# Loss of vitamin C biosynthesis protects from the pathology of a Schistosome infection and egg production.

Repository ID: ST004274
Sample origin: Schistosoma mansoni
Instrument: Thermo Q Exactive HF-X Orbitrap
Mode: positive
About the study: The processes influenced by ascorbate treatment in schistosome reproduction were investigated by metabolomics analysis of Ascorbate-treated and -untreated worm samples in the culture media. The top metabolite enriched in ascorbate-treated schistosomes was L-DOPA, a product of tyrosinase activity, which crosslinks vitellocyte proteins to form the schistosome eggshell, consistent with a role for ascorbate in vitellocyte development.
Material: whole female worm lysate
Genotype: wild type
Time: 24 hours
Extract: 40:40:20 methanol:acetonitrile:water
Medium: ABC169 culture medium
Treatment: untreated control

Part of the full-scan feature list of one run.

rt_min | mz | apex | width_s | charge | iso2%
7.79 | 138.055 | 1.6e5 | 7 | - | -
7.81 | 574.092 | 1.3e6 | 14 | 1 | -
7.81 | 542.067 | 1.0e6 | 12 | 1 | -
7.81 | 332.561 | 6.4e5 | 9 | 2 | -
7.81 | 124.087 | 6.0e5 | 8 | - | -
7.81 | 87.044 | 6.0e5 | 7 | - | -
7.81 | 116.034 | 5.0e5 | 12 | - | -
7.81 | 515.104 | 4.5e5 | 8 | - | -
7.81 | 203.114 | 3.5e5 | 8 | - | -
7.81 | 300.096 | 3.2e5 | 6 | - | -
7.81 | 116.093 | 1.6e5 | 19 | - | -
7.82 | 87.055 | 1.6e6 | 9 | - | -
7.82 | 322.105 | 5.0e5 | 10 | - | -
7.82 | 475.125 | 4.0e5 | 8 | - | -
7.82 | 73.789 | 2.9e5 | 12 | - | -
7.82 | 443.153 | 2.4e5 | 7 | - | -
7.82 | 383.098 | 2.2e5 | 8 | - | -
7.82 | 74.024 | 2.0e5 | 7 | - | -
7.84 | 203.113 | 4.6e5 | 11 | - | -
7.84 | 148.056 | 4.4e5 | 6 | - | -
7.84 | 184.068 | 3.8e5 | 10 | - | -
7.84 | 91.054 | 3.4e5 | 8 | - | -
7.84 | 702.069 | 2.2e5 | 11 | - | -
7.84 | 98.060 | 1.8e5 | 41 | - | -
7.84 | 178.122 | 1.0e5 | 10 | - | -
7.86 | 428.034 | 5.9e5 | 10 | - | -
7.86 | 133.032 | 2.0e5 | 10 | - | -
7.86 | 406.126 | 1.9e5 | 10 | - | -
7.86 | 687.099 | 1.9e5 | 9 | - | -
7.86 | 100.075 | 1.5e5 | 16 | - | -
7.88 | 118.061 | 6.0e5 | 10 | - | -
7.88 | 155.042 | 5.0e5 | 10 | - | -
7.88 | 110.060 | 2.7e5 | 20 | - | -
7.88 | 951.375 | 2.1e5 | 13 | - | -
7.88 | 323.144 | 2.1e5 | 19 | - | -
7.88 | 469.069 | 1.9e5 | 11 | - | -
7.88 | 456.200 | 1.5e5 | 7 | - | -
7.88 | 168.068 | 1.4e5 | 11 | - | -
7.88 | 148.049 | 1.4e5 | 9 | - | -
7.90 | 233.113 | 2.8e5 | 11 | - | -
7.90 | 719.269 | 2.2e5 | 13 | - | -
7.90 | 352.063 | 1.9e5 | 9 | - | -
7.90 | 214.098 | 1.9e5 | 18 | - | -
7.90 | 171.016 | 1.9e5 | 11 | - | -
7.90 | 199.180 | 1.8e5 | 33 | - | -
7.90 | 84.030 | 1.3e5 | 13 | - | -
7.92 | 276.166 | 1.1e6 | 10 | - | -
7.92 | 358.207 | 6.0e5 | 13 | - | -
7.92 | 951.039 | 4.3e5 | 9 | - | -
7.92 | 308.099 | 3.8e5 | 6 | - | -
7.92 | 118.088 | 2.4e5 | 10 | - | -
7.92 | 261.143 | 2.1e5 | 6 | - | -
7.92 | 346.160 | 2.0e5 | 19 | - | -
7.92 | 810.598 | 2.0e5 | 26 | - | -
7.92 | 100.112 | 1.9e5 | 13 | - | -
7.92 | 123.084 | 1.3e5 | 19 | - | -
7.94 | 951.154 | 3.3e5 | 25 | - | -
7.94 | 741.252 | 2.9e5 | 7 | - | -
7.94 | 405.188 | 2.8e5 | 9 | - | -
7.94 | 950.600 | 2.6e5 | 14 | - | -
7.94 | 216.122 | 2.5e5 | 19 | - | -
7.94 | 263.073 | 2.3e5 | 10 | - | -
7.94 | 419.314 | 1.7e5 | 16 | - | -
7.94 | 294.147 | 1.6e5 | 10 | - | -
7.94 | 90.039 | 1.5e5 | 34 | - | -
7.94 | 210.087 | 1.4e5 | 9 | - | -
7.94 | 618.314 | 1.3e5 | 8 | - | -
7.94 | 245.058 | 8.7e4 | 8 | - | -
7.96 | 131.117 | 1.6e6 | 20 | - | -
7.96 | 254.018 | 7.8e5 | 8 | - | -
7.96 | 320.035 | 3.0e5 | 8 | - | -
7.96 | 427.149 | 2.1e5 | 6 | - | -
7.96 | 158.081 | 1.9e5 | 11 | - | -
7.96 | 204.134 | 1.7e5 | 13 | - | -
7.96 | 266.123 | 1.7e5 | 9 | - | -
7.96 | 496.213 | 1.6e5 | 8 | - | -
7.96 | 277.061 | 1.6e5 | 30 | - | -
7.96 | 458.346 | 1.5e5 | 13 | - | -
7.96 | 156.113 | 1.0e5 | 6 | - | -
7.98 | 250.050 | 2.5e6 | 11 | 1 | 7
7.98 | 238.044 | 2.2e6 | 8 | - | -
7.98 | 198.052 | 5.5e5 | 8 | - | -
7.98 | 260.026 | 3.6e5 | 8 | - | -
7.98 | 195.002 | 3.2e5 | 8 | - | -
7.98 | 361.100 | 3.0e5 | 11 | - | -
7.98 | 431.117 | 3.0e5 | 9 | - | -
7.98 | 70.066 | 2.0e5 | 19 | - | -
7.98 | 116.107 | 1.8e5 | 35 | - | -
7.98 | 402.142 | 1.6e5 | 22 | - | -
7.99 | 248.160 | 1.7e6 | 20 | 1 | -
7.99 | 175.107 | 3.3e5 | 11 | - | -
7.99 | 195.105 | 3.0e5 | 13 | - | -
7.99 | 473.118 | 2.7e5 | 8 | - | -
7.99 | 276.000 | 2.1e5 | 7 | - | -
7.99 | 345.126 | 1.9e5 | 19 | - | -
7.99 | 194.084 | 1.8e5 | 20 | - | -
7.99 | 116.047 | 1.8e5 | 38 | - | -
7.99 | 430.087 | 1.2e5 | 11 | - | -
8.01 | 184.068 | 5.9e5 | 5 | - | -
8.01 | 399.128 | 1.0e5 | 8 | - | -
